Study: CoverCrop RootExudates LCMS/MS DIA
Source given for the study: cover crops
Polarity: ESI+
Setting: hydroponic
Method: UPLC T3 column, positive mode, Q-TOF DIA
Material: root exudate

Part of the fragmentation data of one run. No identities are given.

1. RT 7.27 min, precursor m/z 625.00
237.1128	6
254.1909	3
286.2537	3
423.3629	9
441.3731	12
442.3770	3
491.2371	100
492.2405	22
493.2440	4
599.3949	6

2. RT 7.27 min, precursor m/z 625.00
236.1438	6
237.1132	9
254.1911	10
286.2537	10
423.3629	15
441.3734	18
491.2372	100
492.2405	23
599.3945	9
603.2788	8

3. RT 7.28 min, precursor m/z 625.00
228.2700	14
236.1447	15
254.1914	20
286.2543	27
298.2551	19
423.3641	13
431.2631	15
441.3745	15
491.2393	100
492.2425	24

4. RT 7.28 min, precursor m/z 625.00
236.1442	29
254.1909	36
284.2380	24
286.2536	67
298.2536	56
431.2608	50
441.3731	23
491.2381	100
492.2412	23
505.3344	33

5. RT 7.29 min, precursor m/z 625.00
236.1444	28
254.1913	36
284.2380	33
286.2535	96
298.2539	100
431.2611	84
473.2515	33
491.2386	59
495.1273	31
505.3346	51

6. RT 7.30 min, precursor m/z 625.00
254.1908	30
266.1909	24
284.2376	25
286.2538	89
298.2537	100
431.2612	76
473.2518	29
491.2399	35
495.1269	38
505.3351	59

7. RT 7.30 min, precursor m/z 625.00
254.1904	24
266.1915	22
284.2389	25
286.2536	90
298.2533	100
431.2614	85
473.2503	21
491.2404	32
495.1274	39
505.3344	68

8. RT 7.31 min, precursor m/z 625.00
254.1907	25
284.2382	25
286.2534	94
298.2535	95
402.2257	28
423.3625	23
431.2607	100
491.2399	28
495.1263	31
505.3346	88

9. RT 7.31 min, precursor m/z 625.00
84.9600	32
112.1130	31
116.1074	27
254.1911	22
286.2542	90
298.2537	71
402.2263	53
424.1745	30
431.2629	100
505.3362	94

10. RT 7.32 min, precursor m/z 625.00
121.0290	39
259.0980	32
286.2537	75
298.2537	55
402.2257	61
424.1740	83
425.1774	21
431.2623	97
505.3356	100
506.3392	24

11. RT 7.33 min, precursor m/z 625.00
121.0290	38
259.0977	33
262.1779	16
286.2539	39
298.2535	27
402.2251	35
424.1730	100
425.1771	24
431.2619	52
505.3353	61

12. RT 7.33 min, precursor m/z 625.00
121.0292	36
259.0976	32
286.2538	24
298.2537	17
402.2246	18
424.1737	100
425.1767	24
431.2624	34
505.3357	50
506.3390	12

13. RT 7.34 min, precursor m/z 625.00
121.0290	34
259.0977	32
286.2540	23
298.2534	18
300.2700	13
424.1740	100
425.1776	24
431.2624	32
505.3358	56
506.3396	14

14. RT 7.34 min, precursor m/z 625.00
121.0288	36
259.0977	34
286.2538	31
298.2537	27
300.2691	26
424.1738	100
425.1769	24
431.2616	41
447.2132	27
505.3354	86

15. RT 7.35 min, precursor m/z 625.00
121.0288	19
259.0975	19
286.2534	30
298.2537	26
300.2692	33
424.1736	54
431.2616	36
447.2116	27
505.3352	100
506.3382	25

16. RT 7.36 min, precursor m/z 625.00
286.2536	27
298.2535	21
300.2690	30
402.2254	11
424.1734	21
431.2618	27
447.2126	19
505.3351	100
506.3379	24
597.2893	11

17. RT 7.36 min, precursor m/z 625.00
286.2537	25
298.2527	18
300.2691	23
402.2255	10
431.2607	21
447.2136	12
505.3354	100
506.3386	24
511.1584	22
597.2890	11

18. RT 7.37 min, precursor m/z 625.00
286.2535	25
298.2534	17
300.2694	19
357.2043	11
431.2609	16
449.2308	12
505.3353	100
506.3386	25
511.1588	41
512.1624	11

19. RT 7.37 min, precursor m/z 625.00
265.1088	10
286.2537	23
298.2538	16
300.2694	20
357.2044	10
431.2618	13
505.3353	100
506.3391	25
511.1588	50
512.1615	12

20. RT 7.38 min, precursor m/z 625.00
207.0662	8
265.1079	8
286.2539	24
298.2533	16
300.2694	23
431.2604	9
505.3353	100
506.3388	25
511.1585	44
512.1625	10

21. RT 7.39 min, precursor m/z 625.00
265.1085	7
268.2066	7
286.2532	23
288.2693	10
298.2531	15
300.2695	24
505.3353	100
506.3377	23
511.1575	28
512.1625	7

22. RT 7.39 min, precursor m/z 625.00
222.1283	12
268.2065	7
286.2534	24
288.2690	9
298.2534	16
300.2694	20
505.3349	100
506.3380	24
511.1583	18
585.3040	8

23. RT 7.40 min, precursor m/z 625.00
222.1287	23
241.0512	7
268.2072	8
286.2537	26
298.2535	16
300.2692	17
505.3354	100
506.3384	23
511.1592	13
585.3029	7

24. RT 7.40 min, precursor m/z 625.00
222.1284	32
268.2072	9
277.1770	9
286.2537	27
298.2540	19
300.2690	15
423.3625	9
505.3353	100
506.3384	23
511.1582	22

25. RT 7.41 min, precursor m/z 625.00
222.1283	45
286.2538	29
298.2535	22
300.2693	14
402.2256	11
423.3625	12
441.3727	12
505.3351	100
506.3388	26
511.1583	43

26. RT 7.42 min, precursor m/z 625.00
222.1284	53
286.2536	33
298.2531	23
300.2685	18
402.2249	13
505.3351	100
506.3381	24
511.1584	69
512.1618	17
522.3041	13

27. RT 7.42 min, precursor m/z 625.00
149.0238	18
222.1283	56
265.1083	18
286.2534	38
298.2534	28
300.2688	30
505.3348	100
506.3374	23
511.1580	100
512.1612	27

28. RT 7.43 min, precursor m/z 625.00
149.0243	17
207.0662	18
222.1285	43
286.2537	41
298.2536	28
300.2693	41
505.3348	87
506.3377	20
511.1585	100
512.1616	24

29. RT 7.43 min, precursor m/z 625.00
207.0659	20
222.1281	38
286.2533	51
298.2538	37
300.2690	60
505.3348	93
506.3380	22
511.1580	100
512.1620	24
563.2590	47

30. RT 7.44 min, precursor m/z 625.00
135.0810	25
209.1182	44
286.2536	53
298.2540	37
300.2691	62
333.1691	61
505.3347	82
511.1586	71
563.2588	100
564.2627	28

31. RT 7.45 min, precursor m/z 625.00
209.1181	64
237.1134	29
286.2533	37
298.2537	26
300.2689	35
333.1682	85
505.3355	45
511.1584	32
563.2582	100
564.2610	29

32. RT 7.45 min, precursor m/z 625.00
209.1180	69
237.1133	30
252.1758	22
286.2538	28
300.2693	21
333.1684	100
505.3344	28
511.1583	21
563.2590	78
564.2625	22

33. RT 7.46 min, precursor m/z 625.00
135.0810	25
209.1177	67
237.1130	27
252.1753	38
277.1785	22
286.2534	25
298.2542	20
333.1681	100
511.1583	24
563.2585	40

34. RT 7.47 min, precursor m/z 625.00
135.0812	41
209.1179	69
252.1755	57
277.1783	47
286.2534	33
298.2539	29
300.2691	28
333.1684	100
392.1565	38
511.1582	35

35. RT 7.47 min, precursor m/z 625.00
135.0807	75
209.1179	64
252.1752	87
277.1780	92
286.2534	58
300.2686	54
333.1674	90
392.1560	100
424.1728	68
477.2222	71

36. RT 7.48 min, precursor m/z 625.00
135.0811	60
222.1281	41
252.1753	53
277.1782	82
286.2535	46
298.2529	41
300.2698	55
392.1562	100
424.1735	62
477.2223	75

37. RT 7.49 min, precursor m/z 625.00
135.0810	58
222.1286	41
252.1754	45
277.1780	88
286.2537	53
298.2532	44
300.2688	64
392.1557	100
424.1733	50
477.2220	76

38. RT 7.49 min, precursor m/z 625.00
135.0810	59
222.1273	42
252.1750	50
277.1781	100
286.2536	80
298.2530	67
300.2690	97
392.1557	99
424.1741	42
477.2222	71

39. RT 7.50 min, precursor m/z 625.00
135.0810	62
252.1755	60
277.1779	68
286.2534	75
288.2692	37
298.2531	73
300.2689	100
307.1886	39
392.1562	50
477.2232	39

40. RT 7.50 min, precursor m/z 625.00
135.0808	100
252.1753	56
268.2065	33
277.1781	43
286.2538	68
298.2535	60
300.2692	91
307.1885	34
328.1530	44
363.2160	32

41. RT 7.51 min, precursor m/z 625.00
107.0494	19
135.0810	100
252.1752	23
268.2052	14
286.2533	27
298.2538	22
300.2690	33
307.1894	13
328.1523	59
329.1579	13

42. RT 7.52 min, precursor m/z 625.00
107.0496	19
135.0810	100
136.0841	10
252.1758	11
286.2539	13
298.2531	10
300.2697	16
328.1529	70
329.1566	13
350.1352	10

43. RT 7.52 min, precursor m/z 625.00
107.0497	20
135.0809	100
136.0842	10
268.2070	7
286.2539	9
298.2538	9
300.2689	10
328.1526	78
329.1562	15
350.1348	12

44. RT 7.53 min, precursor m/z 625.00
107.0496	20
135.0806	100
136.0841	10
286.2532	8
298.2531	7
300.2687	11
328.1520	79
329.1557	15
350.1342	12
591.2525	7

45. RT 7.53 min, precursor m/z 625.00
107.0497	21
135.0808	100
136.0836	9
286.2534	10
300.2690	14
328.1525	80
329.1564	15
350.1340	12
382.1629	14
591.2537	34

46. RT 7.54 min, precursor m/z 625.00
107.0499	17
135.0810	86
286.2538	13
298.2538	14
300.2694	21
328.1528	65
329.1566	12
382.1630	23
591.2536	100
592.2571	29

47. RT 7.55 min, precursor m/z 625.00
135.0809	29
237.1131	9
286.2536	10
298.2536	9
300.2696	16
328.1525	19
382.1638	13
591.2534	100
592.2563	29
593.2595	7

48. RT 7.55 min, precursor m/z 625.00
135.0810	13
237.1132	8
286.2528	10
298.2542	9
300.2695	17
328.1537	9
382.1631	10
591.2533	100
592.2566	28
607.2264	7

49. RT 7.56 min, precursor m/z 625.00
135.0810	10
237.1129	8
286.2533	13
298.2545	14
300.2696	25
312.2691	9
382.1630	14
475.2430	16
591.2534	100
592.2572	28

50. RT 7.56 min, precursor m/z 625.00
286.2537	25
288.2692	21
298.2537	25
300.2690	48
312.2687	20
382.1634	53
475.2426	95
476.2465	23
591.2539	100
592.2574	28

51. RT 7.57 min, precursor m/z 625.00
221.1190	10
286.2544	13
288.2694	15
298.2536	14
300.2696	27
312.2694	10
382.1632	39
475.2425	100
476.2464	25
591.2559	22

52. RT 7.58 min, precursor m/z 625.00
159.0773	10
221.1189	10
286.2538	9
288.2697	10
298.2538	9
300.2693	16
382.1633	34
383.1671	7
475.2422	100
476.2460	24

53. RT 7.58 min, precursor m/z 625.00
159.0774	9
221.1181	11
236.1442	10
288.2696	9
298.2540	9
300.2697	17
382.1634	28
435.2597	8
475.2426	100
476.2462	24

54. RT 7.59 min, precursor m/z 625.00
221.1186	13
236.1440	18
286.2535	10
298.2535	11
300.2694	22
312.2698	10
349.1988	11
382.1635	23
475.2425	100
476.2459	24

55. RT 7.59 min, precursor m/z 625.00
236.1443	41
298.2541	18
300.2690	43
306.2913	19
312.2692	24
382.1640	21
384.1792	19
437.1949	23
475.2431	100
476.2478	25

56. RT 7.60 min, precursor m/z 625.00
119.0859	39
236.1440	86
286.2540	33
298.2539	37
300.2696	100
306.2915	43
312.2695	67
384.1795	66
437.1954	83
475.2431	93

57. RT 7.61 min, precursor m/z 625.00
119.0859	43
236.1441	69
268.2064	31
286.2535	34
298.2536	37
300.2692	100
312.2694	70
384.1790	75
437.1948	90
475.2449	40

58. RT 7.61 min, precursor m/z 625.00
119.0859	38
236.1439	52
268.2061	37
286.2534	35
298.2532	40
300.2692	100
312.2690	75
367.2089	33
384.1791	70
437.1949	84

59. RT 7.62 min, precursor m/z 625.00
236.1434	34
256.2066	36
268.2064	42
286.2539	40
298.2532	44
300.2692	100
312.2688	90
384.1790	52
437.1952	59
439.3567	55

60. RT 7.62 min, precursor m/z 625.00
268.2068	19
298.2538	17
300.2690	40
312.2688	42
421.3468	37
439.3572	100
440.3606	32
490.2332	19
525.3024	17
597.3771	33

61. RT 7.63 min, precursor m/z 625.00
300.2691	16
312.2690	17
421.3470	35
422.3506	11
439.3575	100
440.3613	30
490.2323	14
597.3789	30
598.3823	12
615.3893	12

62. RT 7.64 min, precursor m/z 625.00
300.2689	12
421.3473	38
422.3508	11
439.3576	100
440.3611	30
490.2324	13
597.3788	32
598.3823	12
611.3056	16
615.3893	14

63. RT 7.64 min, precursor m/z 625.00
300.2687	12
421.3471	37
422.3501	11
439.3575	100
440.3607	31
490.2320	12
597.3785	32
598.3815	12
611.3044	23
615.3891	14

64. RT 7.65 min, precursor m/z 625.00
135.0807	18
300.2688	16
322.1785	15
421.3467	36
439.3571	100
440.3608	32
490.2321	14
597.3778	32
611.3040	31
615.3889	15

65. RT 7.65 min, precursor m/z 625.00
135.0808	30
266.1903	24
300.2689	27
322.1780	26
421.3466	35
439.3573	100
440.3606	29
490.2334	17
597.3779	31
611.3043	38

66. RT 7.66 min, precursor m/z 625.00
135.0809	57
266.1909	58
300.2694	61
312.2691	29
322.1782	39
421.3469	37
439.3576	100
440.3603	30
597.3775	33
611.3041	47

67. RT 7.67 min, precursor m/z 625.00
135.0809	60
266.1910	76
268.2064	49
298.2540	32
300.2693	100
312.2694	45
322.1782	34
439.3573	60
453.1899	39
611.3051	38

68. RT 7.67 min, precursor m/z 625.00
135.0808	44
222.1291	27
266.1912	60
268.2067	60
298.2541	30
300.2693	100
312.2698	40
335.2197	25
397.1852	32
453.1891	33

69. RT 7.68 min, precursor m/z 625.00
135.0814	33
222.1282	26
266.1905	45
268.2065	61
288.2696	26
298.2535	30
300.2692	100
312.2686	38
314.2849	26
397.1842	36

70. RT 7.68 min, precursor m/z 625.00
135.0815	33
222.1276	28
266.1909	44
268.2066	70
298.2532	33
300.2697	100
312.2693	42
314.2848	49
397.1842	44
411.2367	42

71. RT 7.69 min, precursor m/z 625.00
266.1909	43
268.2058	73
298.2536	35
300.2688	100
312.2689	47
314.2849	74
329.1363	64
396.1781	39
397.1843	56
411.2359	59

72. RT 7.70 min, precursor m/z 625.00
105.0339	22
138.0916	19
268.2062	28
300.2688	40
312.2686	19
314.2844	34
329.1366	100
397.1838	21
399.1993	25
411.2351	23

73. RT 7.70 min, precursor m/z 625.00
77.0391	7
105.0341	22
138.0918	10
268.2066	10
300.2690	15
312.2690	7
314.2849	9
329.1367	100
330.1404	19
399.1996	13

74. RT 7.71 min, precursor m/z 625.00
77.0389	7
105.0340	25
138.0918	6
141.0703	6
154.0776	6
300.2693	9
329.1369	100
330.1400	21
342.1678	7
399.1996	9

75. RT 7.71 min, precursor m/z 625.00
77.0389	8
105.0339	30
128.0625	6
141.0702	8
154.0774	7
169.1015	7
300.2690	7
329.1372	100
330.1401	23
342.1684	9

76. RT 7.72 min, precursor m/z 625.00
77.0391	9
105.0341	34
128.0626	7
141.0705	10
154.0777	8
169.1015	8
323.1478	12
329.1377	100
330.1400	25
342.1684	9

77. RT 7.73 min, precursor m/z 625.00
77.0391	11
105.0341	35
128.0624	8
141.0705	10
153.0700	7
154.0775	9
169.1015	8
323.1474	20
329.1377	100
330.1402	25

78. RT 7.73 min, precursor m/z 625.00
77.0388	10
105.0338	34
128.0624	8
141.0703	11
153.0697	8
154.0774	9
169.1012	9
323.1472	27
329.1372	100
330.1398	24

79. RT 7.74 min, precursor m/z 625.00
77.0391	10
105.0340	32
141.0702	10
154.0775	9
169.1018	9
300.2689	8
314.2845	9
323.1474	32
329.1371	100
330.1402	20

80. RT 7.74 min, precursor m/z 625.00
77.0391	10
105.0339	30
141.0703	10
300.2692	12
314.2847	12
323.1468	32
329.1367	100
330.1399	18
399.1993	10
435.2619	9

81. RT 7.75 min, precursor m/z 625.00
77.0389	10
105.0341	27
300.2691	19
312.2696	11
314.2850	15
323.1476	32
329.1370	100
330.1403	16
399.1998	19
435.2632	21

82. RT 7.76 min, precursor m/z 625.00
105.0341	25
300.2691	40
312.2694	23
314.2845	20
323.1471	34
329.1367	100
330.1400	17
399.1996	36
435.2625	45
536.3184	20

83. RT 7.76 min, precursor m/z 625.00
135.0812	35
279.0942	35
300.2688	91
312.2690	62
313.1417	52
314.2847	35
329.1369	100
399.1994	63
435.2628	84
536.3190	44

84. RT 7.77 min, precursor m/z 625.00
135.0811	37
201.0469	34
268.2064	34
279.0942	33
300.2690	100
312.2694	75
313.1419	70
329.1368	43
399.2000	52
435.2625	58

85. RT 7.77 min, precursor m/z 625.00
135.0808	38
300.2689	100
302.3029	63
312.2686	73
313.1417	85
380.1481	42
399.1999	38
412.1744	47
455.2603	38
613.3557	41

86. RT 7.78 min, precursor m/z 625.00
135.0813	39
219.1752	47
279.0949	28
300.2694	81
302.3037	100
312.2689	59
313.1416	61
380.1473	48
412.1748	57
455.2617	57

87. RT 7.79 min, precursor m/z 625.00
219.1746	32
300.2693	64
302.3043	100
312.2694	45
313.1418	46
323.1473	37
329.1369	37
380.1474	42
412.1736	55
455.2624	61

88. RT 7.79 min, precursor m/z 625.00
135.0809	36
300.2689	72
302.3037	93
312.2693	49
313.1424	42
323.1471	69
329.1371	100
380.1478	42
412.1742	48
455.2613	61

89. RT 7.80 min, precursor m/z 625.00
105.0336	19
135.0806	19
155.0857	19
300.2689	40
302.3035	31
312.2690	26
323.1475	49
329.1367	100
330.1407	18
455.2617	23

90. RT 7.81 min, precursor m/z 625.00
105.0343	21
115.0550	12
129.0700	13
155.0858	19
300.2689	27
312.2687	18
323.1469	36
329.1364	100
330.1407	19
387.1600	12

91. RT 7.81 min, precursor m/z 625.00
105.0342	20
128.0625	11
129.0705	13
153.0706	11
155.0863	20
300.2698	24
312.2696	18
323.1475	26
329.1369	100
330.1397	17

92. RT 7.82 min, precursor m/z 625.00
105.0338	20
155.0857	20
258.2797	16
289.1157	24
295.1324	14
300.2691	30
312.2691	18
323.1472	18
329.1368	100
330.1399	18

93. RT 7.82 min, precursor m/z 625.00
105.0336	20
155.0856	22
201.0472	20
258.2806	19
289.1155	53
295.1330	32
300.2697	44
312.2693	29
329.1366	100
330.1408	20

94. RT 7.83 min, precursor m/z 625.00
135.0811	35
201.0470	29
279.0935	32
289.1154	100
295.1324	58
300.2690	67
312.2692	39
314.2848	29
329.1374	89
567.2756	27

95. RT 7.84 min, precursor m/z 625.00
135.0812	32
201.0471	29
279.0941	26
289.1154	100
295.1323	53
300.2693	59
312.2691	38
314.2844	33
329.1365	38
567.2734	27

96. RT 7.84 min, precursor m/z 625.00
135.0807	29
201.0468	33
279.0947	31
289.1152	100
295.1323	56
300.2693	70
302.2855	31
312.2694	50
314.2843	52
567.2752	28

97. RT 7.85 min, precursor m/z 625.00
135.0807	39
201.0470	38
279.0938	38
289.1149	100
295.1322	60
300.2689	75
302.2852	41
312.2690	59
314.2848	81
329.1370	43

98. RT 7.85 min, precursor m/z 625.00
201.0475	50
279.0937	41
289.1152	98
295.1317	56
300.2690	80
302.2849	46
312.2689	73
314.2849	87
329.1366	100
563.3765	38

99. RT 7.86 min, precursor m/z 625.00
155.0857	27
289.1154	39
295.1327	22
300.2692	40
312.2692	38
314.2843	40
329.1371	100
330.1408	19
499.2869	19
563.3764	21

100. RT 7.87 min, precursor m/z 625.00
155.0858	23
159.0443	18
289.1154	20
300.2691	26
312.2694	23
314.2849	24
329.1366	100
330.1403	17
499.2871	24
563.3761	16

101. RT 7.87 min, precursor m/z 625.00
155.0857	23
159.0440	16
289.1152	16
300.2693	21
312.2688	19
314.2846	18
329.1364	100
330.1398	17
499.2871	32
563.3756	16

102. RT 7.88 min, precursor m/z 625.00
155.0859	26
159.0438	16
300.2692	22
312.2691	19
314.2847	21
323.1473	19
329.1367	100
330.1397	16
499.2882	37
563.3754	24

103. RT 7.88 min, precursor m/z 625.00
155.0856	24
300.2686	32
312.2694	27
314.2847	30
323.1479	43
329.1366	100
409.1831	40
499.2872	40
563.3765	42
609.1593	20

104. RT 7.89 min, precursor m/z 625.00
300.2687	25
312.2683	22
314.2846	26
323.1473	37
329.1368	44
409.1826	100
410.1863	21
499.2862	20
563.3762	40
609.1580	21

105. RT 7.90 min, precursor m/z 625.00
300.2697	12
312.2689	10
314.2845	13
323.1476	14
329.1375	9
331.1318	8
409.1825	100
410.1861	21
563.3769	24
609.1582	10

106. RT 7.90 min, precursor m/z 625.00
203.1069	8
236.1433	6
300.2693	7
312.2693	6
314.2847	9
331.1312	9
409.1822	100
410.1861	20
563.3766	18
609.1586	7

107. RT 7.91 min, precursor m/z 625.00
175.0160	6
203.1072	7
236.1435	7
300.2687	6
314.2841	8
331.1313	10
409.1820	100
410.1859	20
563.3765	18
609.1581	7

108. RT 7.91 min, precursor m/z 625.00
203.1070	8
236.1435	10
300.2694	7
314.2850	8
331.1312	10
383.1846	7
409.1820	100
410.1859	20
563.3768	25
564.3792	7

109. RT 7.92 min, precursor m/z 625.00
236.1438	14
300.2696	12
314.2851	11
383.1851	12
409.1828	100
410.1859	19
489.3026	11
563.3771	44
564.3808	12
609.1602	9

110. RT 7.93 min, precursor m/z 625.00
236.1437	17
300.2691	17
314.2845	15
383.1849	16
409.1830	100
410.1865	20
489.3029	21
563.3771	77
564.3809	22
609.1591	11

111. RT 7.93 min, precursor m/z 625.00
203.1071	11
236.1435	13
242.1545	19
300.2689	16
314.2846	13
409.1832	100
410.1871	21
489.3028	25
563.3771	87
564.3802	25

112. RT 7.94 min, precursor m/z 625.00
203.1071	11
242.1547	19
263.1294	7
300.2694	9
314.2849	9
409.1835	100
410.1873	20
489.3030	18
563.3768	58
564.3802	17

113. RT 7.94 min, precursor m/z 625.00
200.1078	6
203.1071	10
242.1548	17
314.2849	7
409.1839	100
410.1874	20
489.3029	15
543.3125	6
563.3769	46
564.3805	14

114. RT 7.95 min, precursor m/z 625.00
175.1125	6
203.1071	10
242.1547	15
263.1295	6
409.1840	100
410.1875	19
489.3027	15
543.3133	8
563.3766	43
564.3801	12

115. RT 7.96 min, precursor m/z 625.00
203.1074	10
242.1553	13
314.2848	7
409.1841	100
410.1878	19
411.1963	9
489.3038	19
543.3134	9
563.3774	51
564.3806	14

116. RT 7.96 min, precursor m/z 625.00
203.1070	10
242.1543	10
314.2852	11
409.1838	100
410.1872	19
411.1986	38
489.3036	32
563.3770	80
564.3802	23
601.1328	12

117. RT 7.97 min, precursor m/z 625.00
207.0659	10
314.2845	10
409.1839	52
410.1877	10
411.1993	100
412.2026	20
489.3041	33
563.3769	79
564.3806	22
601.1325	24

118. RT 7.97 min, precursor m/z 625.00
149.0241	7
205.1226	8
207.0661	7
409.1840	11
411.1994	100
412.2029	21
489.3035	16
563.3771	38
564.3799	11
601.1317	18
